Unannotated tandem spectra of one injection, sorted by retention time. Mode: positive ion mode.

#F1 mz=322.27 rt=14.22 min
Main peaks (above 15% of base peak) | 130.1330 137.0698 142.1703 175.0527 193.0734 266.1331 276.1217 304.1249 305.0484 307.3299
Other peaks (below 15%) | 151.0843 262.0732 277.1867 278.0166

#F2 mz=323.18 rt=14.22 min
Main peaks (above 15% of base peak) | 305.0056
Other peaks (below 15%) | 130.0128 137.0280 142.0588 193.0726 259.2216 261.1415 263.1856 266.1974 267.1368 277.0757 287.0970 306.2095 307.2399

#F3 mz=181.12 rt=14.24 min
Main peaks (above 15% of base peak) | 121.0576 122.9570 138.9177 163.0268
Other peaks (below 15%) | 119.0718 124.9672 134.9561 137.0591 138.0588 139.8333 145.0599 152.9844 164.1075 166.1855

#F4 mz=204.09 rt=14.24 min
Main peaks (above 15% of base peak) | 125.9510 168.0257 176.1272 186.0377
Other peaks (below 15%) | 83.9354 124.0727 130.0619 137.9787 141.9760 143.9747 158.0495 161.9832 172.0011 187.0472

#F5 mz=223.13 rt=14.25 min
Main peaks (above 15% of base peak) | 162.9320 176.9803 205.0663
Other peaks (below 15%) | 137.1207 147.9837 149.0480 164.9513 167.0343 178.1191 178.9869 181.0097 187.2029 193.1748 195.1211

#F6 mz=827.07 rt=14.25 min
Main peaks (above 15% of base peak) | 691.2777 726.2343 772.7545 780.7053 782.5054 783.4330 790.3890 791.4651 797.9483 808.1976 809.1012 810.0209 818.0758
Other peaks (below 15%) | 746.1865

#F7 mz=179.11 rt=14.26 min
Main peaks (above 15% of base peak) | 119.0165 136.9774 161.0318
Other peaks (below 15%) | 94.9459 120.9714 133.0528 151.1237

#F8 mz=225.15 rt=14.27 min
Main peaks (above 15% of base peak) | 207.0335
Other peaks (below 15%) | 128.0982 151.0549 153.0408 165.0899 165.8898 167.0749 179.0423 181.1687 183.1055 189.0632 197.2345 208.1205 210.1573

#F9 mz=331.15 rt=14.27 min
Main peaks (above 15% of base peak) | 271.1503 295.0532 313.0385
Other peaks (below 15%) | 215.0424 231.1349 253.0587 257.1653 267.0479 269.2111 285.1023 287.1168 289.1134 303.2123 314.2281

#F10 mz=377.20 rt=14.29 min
Main peaks (above 15% of base peak) | 330.9863 341.1124 359.1256
Other peaks (below 15%) | 231.1822 249.1682 303.1786 313.1719 315.1302 323.2170 332.2164 333.1550 349.0634 358.2124 360.1905

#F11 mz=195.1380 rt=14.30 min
Main peaks (above 15% of base peak) | 154.0119 160.1469 167.9445 178.0444 178.9546
Other peaks (below 15%) | 84.0016 119.0784 136.0396 140.1193 149.0872 150.0565 152.1283 154.9689 164.0575

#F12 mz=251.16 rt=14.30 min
Main peaks (above 15% of base peak) | 205.1090 233.0824
Other peaks (below 15%) | 123.0350 147.0480 163.1247 167.1232 173.1905 179.0200 187.2290 190.9734 209.0750 215.0980 223.0791 233.9490

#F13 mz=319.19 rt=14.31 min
Main peaks (above 15% of base peak) | 301.0632
Other peaks (below 15%) | 191.0071 227.2126 245.0663 255.0354 257.1350 259.0804 261.2000 273.0467 275.1596 277.2207 283.1176 291.1474 302.2019

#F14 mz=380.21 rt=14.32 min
Main peaks (above 15% of base peak) | 190.0390 234.0599 276.0637 335.0000 338.1563 362.1797 363.0074
Other peaks (below 15%) | 116.0373 220.1247 294.1138 316.9818 334.0223 336.1838 345.0591

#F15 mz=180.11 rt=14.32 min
Main peaks (above 15% of base peak) | 120.0189 136.9050 138.0032 162.0635
Other peaks (below 15%) | 110.0275 118.9571 121.0862 122.1058 124.1227 134.0369 134.9370 135.9718 152.0069 163.0509

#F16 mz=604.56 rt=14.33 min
Main peaks (above 15% of base peak) | 568.2839 586.0837 587.2289
Other peaks (below 15%) | 476.3189 477.1382 529.0400 530.4702 541.1486 551.1909 559.7615 560.3002 569.2414 572.4724 594.9319

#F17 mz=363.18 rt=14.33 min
Main peaks (above 15% of base peak) | 230.1307 317.1223 327.0768 345.0617
Other peaks (below 15%) | 235.0538 281.0933 291.0882 299.1333 301.1879 303.1654 331.1745 335.4046 344.1082 346.1098

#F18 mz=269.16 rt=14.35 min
Main peaks (above 15% of base peak) | 233.1274 251.0139
Other peaks (below 15%) | 146.9257 175.1336 179.0263 189.0606 190.9915 197.0709 201.1639 206.9709 209.0257 219.2691 223.0401 241.1115

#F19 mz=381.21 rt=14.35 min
Main peaks (above 15% of base peak) | 235.0766 253.1693 276.1794 277.0832 338.3380 339.1160 345.0766 363.0148 364.1676
Other peaks (below 15%) | 190.0272 234.0027 295.2501 335.0685 336.1121

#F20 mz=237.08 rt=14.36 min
Main peaks (above 15% of base peak) | 149.0287 191.0788 195.0242 209.0794 219.0231
Other peaks (below 15%) | 119.0637 163.1353 165.1446 173.1315 177.0455 179.0540 180.9692 193.0651 220.0468

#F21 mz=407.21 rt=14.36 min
Main peaks (above 15% of base peak) | 371.1875 389.0071
Other peaks (below 15%) | 287.1412 297.2463 326.9055 343.0014 345.0643 347.2876 353.2612 361.1247 362.1345 363.1406 379.1819 390.0323

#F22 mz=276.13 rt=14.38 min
Main peaks (above 15% of base peak) | 234.2669 258.0596
Other peaks (below 15%) | 185.9888 190.0026 216.1234 218.1954 220.2176 230.1525 231.0390 240.0708 244.1868 248.0056 257.0825 259.0863

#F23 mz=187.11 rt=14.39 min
Main peaks (above 15% of base peak) | 104.8650 135.0559 137.0307 168.9647
Other peaks (below 15%) | 80.9256 94.8910 106.8879 113.0654 114.9833 117.0323 131.0459 145.0526 153.1394 159.0713

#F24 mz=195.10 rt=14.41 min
Main peaks (above 15% of base peak) | 98.8820 138.9668 149.1789 159.0266 177.0167
Other peaks (below 15%) | 100.9391 120.9125 133.1250 135.0296 136.9924 138.0135 153.0213 154.0439 167.1124

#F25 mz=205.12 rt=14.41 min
Main peaks (above 15% of base peak) | 94.8611 145.0577 159.0487 163.0998 177.1241 187.0485
Other peaks (below 15%) | 108.9415 119.9512 134.9320 147.0677 149.0860 161.1357 168.9221 188.1727

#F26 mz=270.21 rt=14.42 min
Main peaks (above 15% of base peak) | 167.1328 207.0141 224.1419 224.9928 234.0783 242.2080 252.0173 253.1220
Other peaks (below 15%) | 148.0727 180.1665 190.0813 202.0171 226.0116 228.1384

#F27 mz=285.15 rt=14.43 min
Main peaks (above 15% of base peak) | 267.0255
Other peaks (below 15%) | 163.0580 177.0554 217.1483 218.1117 219.2104 222.8999 225.0794 227.0240 239.0651 241.0966 249.1023 257.0981 268.0813

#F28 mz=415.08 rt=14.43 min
Main peaks (above 15% of base peak) | 397.0414
Other peaks (below 15%) | 251.1013 269.1490 333.1880 351.0393 352.1406 355.1518 369.1128 371.2025 372.2365 379.0272 387.1353 396.2017 398.1181

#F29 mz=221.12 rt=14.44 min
Main peaks (above 15% of base peak) | 126.9686 175.0823 203.0501
Other peaks (below 15%) | 98.9254 120.9704 123.0538 125.0187 132.9701 134.9270 161.0541 163.0242 177.1147 179.0638 193.1708

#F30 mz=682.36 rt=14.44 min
Main peaks (above 15% of base peak) | 638.1630 646.2482 647.0731 664.1495 665.1123
Other peaks (below 15%) | 487.8989 558.2094 608.5911 610.6088 620.1384 620.8080 636.0630 658.5355 663.3611

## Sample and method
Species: Ircinia campana
Mass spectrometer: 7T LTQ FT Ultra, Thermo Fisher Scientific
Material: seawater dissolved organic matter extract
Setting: near-shore hard bottom reef
Treatment: exhalent seawater
Method: reverse phase LC, positive ESI, FT-ICR
Dataset: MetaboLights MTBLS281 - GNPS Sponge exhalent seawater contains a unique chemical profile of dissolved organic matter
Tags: Coral reef sea water
Accession: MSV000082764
